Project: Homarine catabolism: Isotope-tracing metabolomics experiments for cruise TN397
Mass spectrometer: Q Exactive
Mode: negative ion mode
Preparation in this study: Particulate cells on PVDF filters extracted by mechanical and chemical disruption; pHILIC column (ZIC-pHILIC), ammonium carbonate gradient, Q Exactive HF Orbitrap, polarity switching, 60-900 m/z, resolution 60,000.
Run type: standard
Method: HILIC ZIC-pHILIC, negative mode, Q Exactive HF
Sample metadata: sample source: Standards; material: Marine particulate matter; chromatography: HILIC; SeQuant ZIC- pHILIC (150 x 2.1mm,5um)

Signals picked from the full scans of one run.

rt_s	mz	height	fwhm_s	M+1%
1012	123.0554	5.6e5	21	7
1017	80.9640	7.3e5	10	-
1027	116.9275	1.5e6	79	-
1027	80.9640	8.0e5	30	-
1056	61.9871	1.3e6	18	-
1062	132.9834	6.0e5	97	-
1064	107.0356	9.8e5	8	-
1070	91.0290	1.6e6	64	-
1070	132.0558	1.2e6	17	-
1070	145.0511	8.3e5	51	8
1070	131.0354	6.8e5	45	-
1070	105.0447	6.0e5	98	-
1071	83.0239	2.4e6	51	-
1071	92.0243	9.3e5	54	-
1071	122.0350	5.8e5	30	-
1080	132.0558	8.9e5	26	-
1082	61.9871	1.2e6	17	-
1094	61.9871	1.3e6	29	-
1102	80.9640	1.1e6	56	-
1103	132.9834	6.0e5	25	-
1104	66.0085	5.9e5	8	-
1117	91.0290	1.3e6	46	-
1120	61.9871	1.1e6	7	-
1132	80.9640	8.9e5	42	-
1134	238.8917	1.3e6	13	-
1135	118.9412	6.3e5	14	-
1136	116.9275	8.3e5	59	-
1143	61.9871	1.3e6	22	-
1148	107.0355	9.3e5	6	-
1149	61.9871	1.2e6	8	-
1153	132.0558	6.5e5	16	-
1167	132.0558	7.8e5	10	-
1168	122.0350	5.7e5	21	-
1175	80.9640	8.7e5	12	-
1176	61.9871	1.2e6	23	-
1183	61.9871	1.2e6	6	-
1183	116.9275	5.7e5	17	-
1191	61.9871	1.1e6	11	-
1192	107.0356	6.9e5	6	-
1198	61.9871	1.1e6	9	-
1208	122.0350	6.5e5	20	-
1211	61.9871	1.1e6	11	-
1217	80.9640	7.0e5	22	-
1222	132.0558	8.3e5	8	-
1225	80.9640	6.2e5	18	-
1233	132.9834	6.1e5	121	-
1244	61.9871	1.1e6	11	-
1244	132.0558	1.0e6	22	-
1245	132.9834	6.0e5	20	-
1246	80.9640	6.2e5	9	-
1253	61.9871	1.1e6	5	-
1254	94.9795	1.0e6	44	-
1260	65.0133	1.4e6	27	-
1262	61.9871	1.2e6	11	-
1262	82.0287	6.9e5	48	-
1264	80.9640	7.9e5	14	-
1272	80.9640	7.0e5	7	-
1273	61.9871	1.1e6	19	-
1273	122.0350	8.3e5	38	-
1275	76.9869	6.9e5	6	-
1277	94.9795	9.4e5	114	-
1280	80.9640	7.3e5	5	-
1284	80.9640	6.9e5	7	-
1291	61.9871	1.1e6	4	-
1296	132.0558	8.6e5	30	-
1296	136.0507	7.3e5	68	-
1296	76.9869	8.0e5	4	-
1296	80.9640	7.6e5	19	-
1305	61.9871	1.1e6	15	-
1319	61.9871	1.1e6	11	-
1320	80.9640	7.3e5	27	-
1322	105.0447	5.7e5	13	-
1323	76.9869	7.3e5	7	-
1324	107.0355	1.1e6	6	-
1340	107.0352	2.4e6	89	-
1340	122.0350	8.7e5	52	-
1342	61.9871	1.1e6	15	-
1345	61.9871	1.1e6	21	-
1346	76.9869	8.1e5	14	-
1347	92.0243	1.2e6	114	-
1350	80.9640	8.7e5	31	-
1362	61.0007	5.8e5	17	-
1374	136.0507	8.2e5	51	-
1374	95.0240	6.4e5	50	-
1377	61.9871	1.0e6	12	-
1379	122.0350	1.3e6	13	-
1379	107.0240	8.1e5	19	-
1379	90.0086	7.6e5	18	-
1379	93.0083	7.1e5	10	-
1379	98.0236	6.3e5	30	-
1379	131.0354	5.9e5	57	-
1380	76.9869	1.4e6	6	-
1385	132.9834	7.7e5	130	-
1385	75.9934	5.9e5	418	-
1386	76.9902	6.0e5	8	-
1391	61.9871	9.0e5	5	-
1391	107.0241	6.3e5	5	-
1393	74.9926	4.3e6	526	-
1393	90.9702	3.6e6	421	-
1393	76.9902	6.5e5	20	-
1394	132.9834	8.4e5	33	-
1397	61.9873	8.5e5	5	-
1409	94.9795	7.9e5	31	-
1412	61.9960	6.0e5	97	-
1412	76.9902	5.9e5	12	-
1413	74.0236	8.2e5	57	-
1416	107.0240	1.1e6	25	-
1416	111.0189	6.9e5	26	-
1420	99.0189	8.0e5	31	-
1420	81.0447	6.6e5	69	-
1421	93.0083	8.3e5	35	-
1423	80.9640	8.9e5	49	-
1424	107.0240	1.2e6	7	-
1424	95.0240	1.2e6	39	-
1424	97.0396	8.8e5	39	-
1424	105.0447	6.3e5	21	-
1424	96.0080	5.9e5	31	-
1428	132.9834	7.5e5	22	-
1429	80.9640	1.0e6	8	-
1429	94.9795	6.7e5	71	-
1429	124.0506	5.7e5	59	-
1430	93.0083	8.4e5	8	-
1433	107.0240	1.3e6	8	-
1433	81.0447	7.1e5	7	-
1433	90.0087	6.7e5	57	-
1434	97.0396	9.6e5	10	-
1434	111.0190	9.3e5	22	6
1434	96.0080	7.9e5	8	-
1434	113.0346	6.8e5	30	-
1437	107.0355	1.2e6	5	-
1440	74.0236	1.4e6	26	-
1441	96.0080	9.3e5	14	-
1441	113.0346	8.9e5	7	-
1441	81.0447	7.1e5	7	9
1441	76.9902	5.7e5	25	-
1442	121.0397	7.4e5	58	-
1442	105.0447	6.0e5	6	-
1443	107.0355	1.1e6	4	-
1446	80.9640	1.0e6	26	-
1446	97.0396	1.0e6	11	-
1446	113.0346	8.3e5	7	-
1446	132.9834	7.2e5	19	-
1448	93.0083	1.1e6	43	-
1453	76.9869	9.8e6	15	-
1453	73.0158	4.9e6	27	-
1453	74.0236	1.7e6	13	-
1453	111.0189	1.1e6	16	-
1455	65.9974	1.3e6	44	-
1455	81.0447	8.1e5	17	-
1456	152.0458	7.1e5	72	-
1459	109.0397	5.0e6	97	-
1459	91.0291	2.5e6	107	-
1459	74.0236	2.0e6	6	-
1459	107.0240	1.9e6	24	-
1459	95.0240	1.7e6	71	-
1459	125.0347	1.4e6	29	-
1459	134.0351	1.3e6	80	-
1459	148.0508	1.3e6	90	-
1459	137.0347	9.7e5	45	-
1459	164.0459	6.1e5	85	-
1459	83.0239	8.9e6	84	-
1459	68.0130	5.9e6	78	4
1459	98.0237	2.7e6	71	5
1459	122.0350	2.4e6	85	-
1459	92.0243	2.1e6	103	-
1459	136.0507	1.9e6	96	-
1459	82.0287	1.6e6	52	-
1459	99.0189	1.6e6	24	4
1459	97.0396	1.4e6	16	-
1459	75.0076	1.3e6	86	-
1459	96.0080	1.2e6	49	-
1459	108.0193	1.2e6	74	-
1459	111.0190	1.2e6	44	-
1459	113.0346	1.2e6	23	5
1459	69.0082	1.1e6	47	-
1459	124.0507	7.1e5	56	7
1459	114.0186	6.6e5	74	-
1459	84.0080	6.5e5	69	-
1459	111.0553	6.2e5	78	-
1459	85.0032	5.7e5	35	-
1463	121.0397	9.2e5	15	-
1464	107.0240	1.6e6	8	-
1464	69.0082	1.1e6	4	-
1465	80.9640	1.1e6	5	-
1466	101.0233	6.9e5	75	-
1470	107.0240	1.6e6	10	-
1471	80.9640	1.1e6	7	-
1472	132.9834	6.1e5	26	-
1474	113.0346	7.4e5	5	-
1476	93.0083	9.2e5	8	-
1478	81.0447	6.3e5	5	-
1480	74.9927	3.2e6	26	-
1481	125.0347	1.3e6	17	-
1482	69.0083	1.2e6	20	-
1482	137.0347	7.8e5	15	-
1484	80.9640	1.0e6	26	-
1488	66.0086	1.6e6	85	-
1488	119.0241	7.6e5	66	-
1489	93.0083	9.6e5	8	-
1489	90.0087	6.8e5	50	-
1493	138.0300	5.8e5	73	-
1494	107.0240	1.7e6	20	-
1494	99.0189	1.4e6	25	-
1494	125.0347	1.4e6	12	-
1494	134.0351	1.2e6	6	-
1494	108.0193	1.1e6	14	-
1494	97.0396	1.1e6	34	-
1494	107.0354	1.1e6	7	-
1494	113.0346	1.0e6	21	-
1494	93.0083	9.5e5	5	-
1494	137.0348	9.2e5	12	-
1494	121.0397	9.0e5	30	-
1494	110.0349	8.7e5	97	-
1494	123.0190	6.7e5	72	-
1495	82.0287	1.5e6	33	-
1495	81.0447	6.6e5	17	-
1496	93.0083	8.1e5	4	-
